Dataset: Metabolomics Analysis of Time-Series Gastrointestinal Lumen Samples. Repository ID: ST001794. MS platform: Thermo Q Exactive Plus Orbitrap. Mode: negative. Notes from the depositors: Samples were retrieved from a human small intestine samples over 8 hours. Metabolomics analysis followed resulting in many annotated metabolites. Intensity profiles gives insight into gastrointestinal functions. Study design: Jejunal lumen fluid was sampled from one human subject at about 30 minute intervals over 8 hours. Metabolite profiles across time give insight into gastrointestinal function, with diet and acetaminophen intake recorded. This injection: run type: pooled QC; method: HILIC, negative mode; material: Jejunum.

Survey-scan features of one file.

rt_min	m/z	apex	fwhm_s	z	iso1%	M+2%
5.82	250.071	2.1e5	4	1	15	-
5.82	193.012	1.9e5	4	-	-	-
5.82	527.212	1.5e5	2	1	25	-
5.82	329.063	3.2e5	4	1	15	34
5.82	478.292	2.7e5	3	1	29	-
5.82	243.050	1.7e5	4	1	13	-
5.82	225.023	1.7e5	4	-	-	-
5.83	211.071	1.9e5	5	-	-	-
5.84	111.030	2.3e5	10	-	-	-
5.84	466.292	9.6e4	2	-	-	-
5.85	657.330	1.1e5	2	1	37	-
5.85	526.302	1.0e5	3	1	31	-
5.85	328.161	7.5e5	2	2	42	-
5.85	476.277	2.8e5	2	1	20	-
5.86	115.919	1.2e5	10	-	-	-
5.86	99.007	1.9e5	19	-	-	-
5.86	509.310	1.3e5	4	1	35	-
5.87	452.277	6.1e5	2	1	22	4
5.87	112.984	4.2e5	1	-	-	-
5.87	514.283	4.1e5	3	1	29	7
5.87	133.049	1.9e5	14	-	-	-
5.87	348.177	1.6e5	2	2	46	-
5.88	61.987	2.6e5	2	-	-	-
5.88	371.097	1.2e5	3	1	23	-
5.88	111.007	9.9e4	14	-	-	-
5.89	213.086	1.2e5	6	1	10	-
5.89	361.068	1.1e5	3	1	17	35
5.90	316.996	6.9e5	4	1	11	4
5.90	517.219	3.0e5	3	1	25	26
5.90	572.325	3.0e5	3	1	33	6
5.90	542.314	2.7e5	3	1	33	-
5.90	552.375	1.5e5	3	1	38	-
5.90	489.269	1.4e5	2	1	25	-
5.91	275.103	4.8e5	4	1	14	-
5.91	266.605	2.1e5	3	2	23	-
5.91	311.139	1.4e5	3	1	19	-
5.91	549.230	1.0e5	3	1	29	-
5.92	296.099	1.7e5	3	1	9	-
5.92	261.061	1.3e5	6	-	-	-
5.92	378.215	5.1e5	3	1	17	32
5.92	160.060	1.4e5	11	-	-	-
5.92	194.044	1.3e5	4	1	13	-
5.93	133.049	2.2e5	3	-	-	-
5.93	308.634	1.2e5	2	2	34	-
5.93	460.269	9.9e4	4	1	44	-
5.94	112.984	4.8e5	9	-	-	-
5.94	253.092	4.2e5	4	1	10	-
5.94	61.987	3.4e5	2	-	-	-
5.94	84.007	1.7e5	18	-	-	-
5.94	157.010	1.0e5	10	-	-	-
5.95	163.060	1.4e5	5	-	-	-
5.96	489.269	3.9e5	3	1	25	-
5.96	423.059	1.1e5	3	1	17	-
5.96	165.018	1.1e5	35	-	-	-
5.97	140.009	6.1e5	2	-	-	-
5.98	221.065	2.3e5	4	1	10	-
5.98	257.042	2.2e5	4	1	8	30
5.99	97.003	3.5e5	1	-	-	-
5.99	553.227	1.6e5	2	1	34	-
5.99	336.158	3.2e5	2	2	37	-
5.99	470.297	2.1e5	3	1	22	-
5.99	101.023	1.9e5	12	-	-	-
5.99	250.018	1.8e5	13	1	8	-
5.99	479.063	1.4e5	3	1	21	-
5.99	285.995	1.1e5	4	-	-	-
5.99	183.015	1.1e5	9	-	-	-
6.00	140.009	7.2e5	4	1	5	-
6.00	100.932	3.1e5	4	-	-	-
6.00	551.321	1.9e5	2	1	31	-
6.00	457.081	1.3e5	6	1	18	-
6.00	186.027	1.1e5	7	-	-	-
6.00	97.003	3.4e5	9	-	-	-
6.00	114.029	1.7e5	11	-	-	-
6.00	99.018	1.2e5	7	-	-	-
6.01	439.291	1.8e5	2	1	28	-
6.01	325.935	1.3e5	10	-	-	-
6.02	97.003	2.6e5	2	-	-	-
6.02	498.328	2.0e5	2	1	38	-
6.02	713.351	1.6e5	2	1	39	37
6.02	327.932	9.8e4	10	-	-	-
6.03	355.166	4.5e5	3	2	46	-
6.03	314.114	1.2e5	3	1	19	-
6.04	115.919	1.1e5	17	-	-	-
6.04	61.987	2.2e5	1	-	-	-
6.05	262.619	1.2e5	3	2	33	-
6.05	548.228	1.1e5	2	1	31	-
6.06	140.009	6.0e5	4	-	-	-
6.06	721.364	1.6e5	2	1	39	-
6.06	116.927	3.2e5	9	-	-	-
6.06	133.049	2.1e5	5	-	-	-
6.06	489.269	1.5e5	2	1	28	-
6.06	419.227	1.0e5	2	1	23	-
6.06	218.103	9.9e4	3	-	-	-
6.07	491.227	1.5e5	2	1	34	-
6.07	100.932	2.4e5	3	-	-	-
6.08	328.161	4.0e5	2	2	37	-
6.08	510.252	1.1e5	2	1	30	-
6.09	473.144	5.2e5	4	1	24	5
6.09	338.148	2.1e5	2	1	16	30
6.09	368.133	2.0e5	3	1	17	-
6.09	404.110	1.3e5	3	1	15	25
6.09	414.139	1.1e5	3	1	19	-
6.09	489.211	9.8e4	2	1	27	-
6.10	94.979	5.1e5	2	-	-	-
6.10	723.380	3.9e5	2	1	36	-
6.10	363.080	3.0e5	2	1	13	-
6.10	277.024	1.1e5	3	-	-	-
6.11	465.303	2.9e5	3	-	-	-
6.11	413.276	2.4e5	2	1	18	-
6.11	549.146	9.6e4	3	1	23	-
6.11	180.051	5.0e5	3	1	7	-
6.11	465.248	2.7e5	2	1	31	-
6.11	586.344	1.0e5	2	1	31	-
6.12	94.979	3.1e5	3	-	-	-
6.13	112.984	4.6e5	2	-	-	-
6.13	140.009	4.2e5	5	-	-	-
6.13	190.071	3.4e5	4	1	7	-
6.13	133.049	2.2e5	3	-	-	-
6.13	84.007	1.1e5	9	-	-	-
6.13	329.063	1.1e5	4	1	15	33
6.14	226.048	1.8e5	3	-	-	-
6.14	269.087	1.5e5	8	1	12	-
6.14	191.055	1.4e5	25	-	-	-
6.14	161.044	1.3e5	34	-	-	-
6.15	101.023	1.3e5	6	-	-	-
6.15	132.866	6.6e5	3	-	-	-
6.16	61.987	2.7e5	3	-	-	-
6.16	179.055	2.5e5	11	1	7	-
6.16	443.154	1.5e5	2	1	21	-
6.16	229.071	1.1e5	4	-	-	-
6.17	567.170	2.5e5	2	1	31	7
6.17	275.113	1.3e5	34	-	-	-
6.17	151.060	2.0e5	4	-	-	-
6.17	159.028	1.7e5	5	-	-	-
6.17	187.037	1.0e5	4	-	-	-
6.18	217.029	2.7e5	8	-	-	-
6.18	443.191	1.6e5	3	1	24	-
6.19	623.160	1.3e5	2	1	29	-
6.19	528.262	5.7e5	2	1	29	5
6.19	480.295	1.5e5	3	1	30	-
6.20	132.866	6.3e5	3	-	-	-
6.20	495.295	1.5e5	3	1	26	-
6.20	71.012	1.0e5	26	-	-	-
6.21	337.092	3.5e5	5	1	20	-
6.21	100.932	3.0e5	4	-	-	-
6.21	279.147	2.6e5	4	1	15	35
6.21	493.243	2.6e5	2	1	32	-
6.21	133.049	2.2e5	2	-	-	-
6.21	185.021	1.6e5	7	-	-	-
6.21	311.158	1.4e5	3	-	-	-
6.21	423.234	1.3e5	3	1	22	-
6.21	140.984	1.0e5	3	-	-	-
6.21	112.984	4.2e5	2	-	-	-
6.21	61.987	3.0e5	2	-	-	-
6.21	487.349	1.5e5	2	-	-	-
6.21	447.149	1.5e5	2	1	26	-
6.21	340.223	1.3e5	2	1	20	-
6.21	241.071	1.1e5	3	-	-	-
6.22	328.161	3.7e5	2	2	40	-
6.22	263.079	1.3e5	2	-	-	-
6.23	263.139	6.8e5	2	1	15	-
6.23	65.013	1.5e5	2	-	-	-
6.23	433.244	1.2e5	1	1	20	-
6.23	187.940	3.8e5	38	-	-	-
6.23	532.288	1.7e5	4	1	32	-
6.23	232.930	1.0e5	37	-	-	-
6.23	191.018	1.7e5	10	-	-	-
6.25	500.277	3.3e5	3	-	-	-
6.25	692.411	1.3e5	3	-	-	-
6.25	564.226	2.9e5	3	-	-	-
6.25	605.227	1.5e5	1	-	-	-
6.26	116.328	6.3e5	3	-	-	-
6.26	116.576	1.9e5	3	-	-	-
6.26	65.013	1.9e5	3	-	-	-
6.28	122.084	2.7e5	1	-	-	-
6.28	514.510	4.0e5	2	-	-	-
6.29	262.619	1.3e5	2	-	-	-
6.29	526.246	2.6e5	2	-	-	-
6.29	446.289	2.1e5	3	-	-	-
6.29	129.072	1.2e5	2	-	-	-
6.29	128.824	3.6e5	2	-	-	-
6.29	496.272	1.9e5	2	-	-	-
6.31	582.271	1.2e5	3	-	-	-
6.31	132.866	6.6e5	2	-	-	-
6.31	100.932	3.2e5	4	-	-	-
6.31	572.325	1.1e5	2	-	-	-
6.32	449.107	3.7e5	2	1	25	-
6.32	462.285	2.2e5	2	-	-	-
6.32	169.832	2.1e5	1	-	-	-
6.32	257.818	2.0e5	1	-	-	-
6.32	167.835	1.9e5	1	-	-	-
6.32	164.835	1.7e5	1	-	-	-
6.32	171.830	1.1e5	1	-	-	-
6.32	589.165	9.4e4	1	-	-	-
6.32	162.837	6.1e5	1	-	-	-
6.32	160.840	5.9e5	1	-	-	-
6.32	197.806	3.0e5	1	-	-	-
6.32	255.821	2.4e5	1	-	-	-
6.32	195.809	2.0e5	1	-	-	-
6.32	199.804	1.2e5	1	-	-	-
6.33	448.305	2.8e5	19	1	38	-
6.33	500.277	1.8e5	6	-	-	-
6.33	464.330	1.4e5	4	-	-	-
6.33	288.619	1.0e5	2	-	-	-
6.34	273.037	2.2e5	3	1	16	31
6.34	532.288	1.8e5	8	1	36	-
6.34	328.223	1.6e5	2	1	20	-
6.34	527.296	9.7e4	5	-	-	-
6.35	512.267	5.6e5	2	1	30	-
6.35	237.060	1.4e5	3	-	-	-
6.35	100.932	2.7e5	3	-	-	-
6.36	132.866	6.2e5	3	-	-	-
6.36	112.984	3.0e5	1	-	-	-
6.36	184.079	2.3e5	3	1	10	-
6.36	316.166	2.0e5	2	1	23	-
6.37	667.344	2.3e5	3	1	44	-
6.37	550.244	2.0e5	4	1	37	4
6.38	531.261	1.0e5	2	1	22	-
6.38	462.285	5.2e5	3	1	33	-
6.39	61.987	1.2e5	5	-	-	-
6.39	431.229	1.3e5	6	1	28	-
6.39	91.002	7.4e5	2	-	-	-
6.39	136.862	2.2e5	33	-	-	-
6.39	425.276	1.0e5	3	1	18	-
6.40	132.866	7.4e5	3	-	-	-
6.40	216.086	7.4e5	7	1	10	-
6.40	65.013	1.8e5	15	-	-	-
6.40	170.995	1.4e5	3	-	-	-
6.41	199.060	1.0e5	8	-	-	-
6.41	387.203	9.5e4	2	1	23	-
6.41	267.073	5.5e5	3	1	10	5
6.41	112.984	3.9e5	4	-	-	-
6.41	149.044	1.2e5	20	-	-	-
6.42	392.218	1.1e5	3	1	18	-
6.43	116.927	2.9e5	4	-	-	-
6.43	757.271	1.6e5	2	1	48	14
6.43	134.864	5.6e5	34	-	-	-
6.43	500.266	3.6e5	2	1	26	-
6.43	133.049	1.7e5	25	1	7	-
6.43	519.076	1.4e5	3	1	25	-
6.44	112.984	4.2e5	1	-	-	-
6.45	115.919	1.4e5	12	-	-	-
6.45	140.984	1.1e5	9	-	-	-
6.45	157.035	1.9e5	19	-	-	-
6.45	567.316	9.4e4	3	1	33	-
6.45	132.866	7.2e5	16	-	-	-
6.45	261.127	6.6e5	3	1	10	5
6.45	522.238	1.2e5	2	1	24	-
6.45	195.050	1.1e5	19	-	-	-
6.46	162.838	4.9e5	3	-	-	-
6.46	636.298	1.4e5	2	1	28	-
6.46	289.616	1.3e5	2	2	45	-
6.47	600.227	2.3e5	2	1	32	11
6.47	498.288	1.9e5	11	1	28	-
6.47	160.840	5.0e5	9	1	4	101
6.48	462.285	2.3e5	3	1	26	-
6.48	61.987	2.3e5	2	-	-	-
6.48	563.233	2.3e5	2	1	26	6
6.49	553.204	1.8e5	2	1	29	34
6.49	203.066	1.3e5	3	-	-	-
6.49	530.278	1.9e5	2	1	32	-
6.49	173.008	1.2e5	26	-	-	-
6.50	215.032	2.0e5	15	-	-	-
6.50	331.067	1.8e5	3	1	20	-
6.51	311.070	2.5e5	3	1	15	6
6.51	182.027	1.1e5	3	-	-	-
6.51	467.263	1.3e5	2	1	32	-
6.51	329.063	1.3e5	8	1	13	-
6.52	555.170	1.9e5	2	1	26	-
6.52	112.984	4.9e5	1	-	-	-
6.52	162.838	3.8e5	1	-	-	-
6.52	348.192	1.2e5	5	1	22	-
6.52	343.102	1.1e5	3	1	17	-
6.52	187.018	1.1e5	15	-	-	-
6.52	185.021	2.9e5	16	-	-	-
6.52	326.207	1.1e5	4	1	16	-
6.54	449.107	2.2e5	2	1	25	-
6.54	116.927	3.6e5	2	-	-	-
6.54	295.051	2.2e5	3	1	14	39
6.54	500.308	1.6e5	2	1	30	-
6.56	334.122	1.7e5	2	1	22	-
6.56	100.932	3.3e5	2	-	-	-
6.56	187.940	3.9e5	31	-	-	-
6.56	381.048	3.5e5	3	1	16	-
6.57	553.300	1.6e5	2	1	35	-
6.57	522.282	1.3e5	2	1	31	-
6.57	165.018	1.1e5	29	-	-	-
6.58	363.080	2.6e5	2	1	12	-
6.58	549.146	1.9e5	3	1	26	-
6.59	302.150	6.9e5	2	1	17	-
6.59	226.995	6.5e5	29	-	-	-
6.59	228.992	2.3e5	28	-	-	-
6.59	129.018	2.2e5	14	-	-	-
6.59	484.193	1.4e5	2	1	23	-
6.59	435.187	1.3e5	2	1	21	-
6.59	338.095	1.1e5	24	-	-	-
6.60	162.838	4.7e5	6	-	-	-
6.60	565.300	2.5e5	2	1	33	8
6.60	579.350	1.4e5	2	1	29	-
6.60	314.208	1.2e5	2	1	15	-
6.61	61.987	2.9e5	11	-	-	-
6.61	201.087	1.3e5	5	1	12	-
6.61	208.933	2.1e5	15	-	-	-
6.62	496.267	1.7e5	2	1	28	-
6.62	102.955	1.1e5	10	-	-	-
6.62	140.984	1.1e5	17	-	-	-
6.62	112.984	5.3e5	3	-	-	-
6.62	611.379	2.9e5	2	1	32	9
6.62	115.919	1.5e5	12	-	-	-
6.62	97.003	1.4e5	2	-	-	-
6.62	189.029	1.1e5	2	-	-	-
6.63	142.024	5.9e5	2	-	-	-
6.63	140.009	4.0e5	2	-	-	-
6.63	100.932	3.2e5	5	-	-	-
6.65	599.319	2.8e5	2	1	29	-
6.65	266.089	2.2e5	3	1	10	-
6.65	574.323	1.6e5	3	1	32	-
6.65	97.003	2.8e5	1	1	6	-
6.65	229.033	2.1e5	5	-	-	-
6.65	65.013	1.3e5	3	-	-	-
6.65	144.922	1.1e5	33	-	-	-
6.65	345.972	1.1e5	5	1	17	-
6.65	296.024	9.9e4	5	1	9	-
6.65	566.136	9.5e4	4	1	28	-
6.66	596.147	4.2e5	4	1	27	7
6.66	285.995	1.2e5	4	-	-	-
6.66	291.032	1.4e5	4	-	-	-
6.67	112.984	5.2e5	3	-	-	-
6.67	597.303	1.1e5	2	1	31	-
6.68	191.018	2.6e5	28	-	-	-
6.68	462.176	2.5e5	2	1	26	-
6.69	129.018	2.0e5	5	-	-	-
6.69	371.074	1.3e5	3	1	18	31
6.69	229.071	1.0e5	3	1	7	-
6.69	493.145	9.4e4	2	1	22	-
6.69	595.287	1.8e5	2	1	32	-
6.69	232.931	1.3e5	31	-	-	-
6.69	65.013	1.3e5	2	-	-	-
6.70	571.287	6.5e5	2	1	27	7
6.70	166.016	6.3e5	3	1	5	4
6.70	112.984	5.3e5	1	-	-	-
6.70	116.927	4.5e5	7	-	-	-
6.70	350.184	1.9e5	3	1	18	30
6.70	395.062	1.3e5	3	-	-	-
6.70	396.092	1.2e5	7	-	-	-
6.71	314.208	3.1e5	3	1	16	-
6.71	129.018	2.1e5	2	-	-	-
6.71	411.260	1.7e5	4	1	22	-
6.71	334.176	1.3e5	3	1	21	-
6.71	387.071	3.0e5	2	1	22	-
6.72	61.987	2.6e5	4	-	-	-
6.72	567.316	9.9e4	3	1	36	-
6.73	162.838	6.2e5	8	-	-	-
6.73	363.164	2.5e5	2	2	43	-
6.74	129.018	2.2e5	1	-	-	-
6.74	112.984	5.7e5	5	1	3	-
6.74	139.025	2.9e5	6	-	-	-
6.74	65.013	1.2e5	2	-	-	-
6.74	239.989	1.0e5	7	-	-	-
6.75	129.018	2.2e5	3	-	-	-
6.75	159.028	1.2e5	5	-	-	-
6.75	133.049	1.1e5	4	-	-	-
6.76	300.192	2.7e5	2	1	14	-
6.76	115.919	1.4e5	2	-	-	-
6.76	300.056	9.9e4	5	-	-	-
6.77	494.311	3.0e5	3	1	29	6
6.78	183.015	3.4e5	6	-	-	-
6.78	61.987	2.6e5	2	-	-	-
6.78	65.013	1.4e5	16	-	-	-
6.79	448.160	1.3e5	4	1	24	-
6.79	129.018	2.1e5	4	-	-	-
6.79	297.142	1.1e5	3	-	-	-
6.80	102.955	1.2e5	6	-	-	-
6.80	173.003	9.9e4	22	-	-	-
6.80	261.127	9.7e4	3	-	-	-
6.81	315.832	1.9e5	1	-	-	-
6.81	317.829	1.3e5	2	-	-	-
6.81	213.879	1.2e5	5	-	-	-
6.81	261.891	2.2e5	2	-	-	-
6.81	256.821	2.0e5	3	-	-	-
6.81	167.835	1.7e5	3	-	-	-
6.81	169.833	1.7e5	3	-	-	-
6.81	263.889	1.3e5	2	-	-	-
6.81	297.868	1.3e5	2	-	-	-
6.81	299.865	1.1e5	2	-	-	-
6.82	153.867	5.0e5	2	-	-	-
6.82	221.902	4.3e5	2	-	-	-
6.82	485.165	3.1e5	3	1	25	-
6.82	172.841	1.6e5	1	-	-	-
6.82	96.920	1.6e5	1	-	-	-
6.82	177.912	1.6e5	2	-	-	-
6.82	223.899	1.5e5	2	-	-	-
6.82	174.838	1.3e5	2	-	-	-
6.82	179.839	1.2e5	2	-	-	-
6.82	125.872	1.1e5	3	-	-	-
6.83	132.866	7.4e5	12	-	-	-
6.83	660.341	7.0e5	2	1	36	10
6.83	337.092	6.4e5	3	-	-	-
6.83	70.944	5.8e5	2	-	-	-
6.83	205.838	4.5e5	3	-	-	-
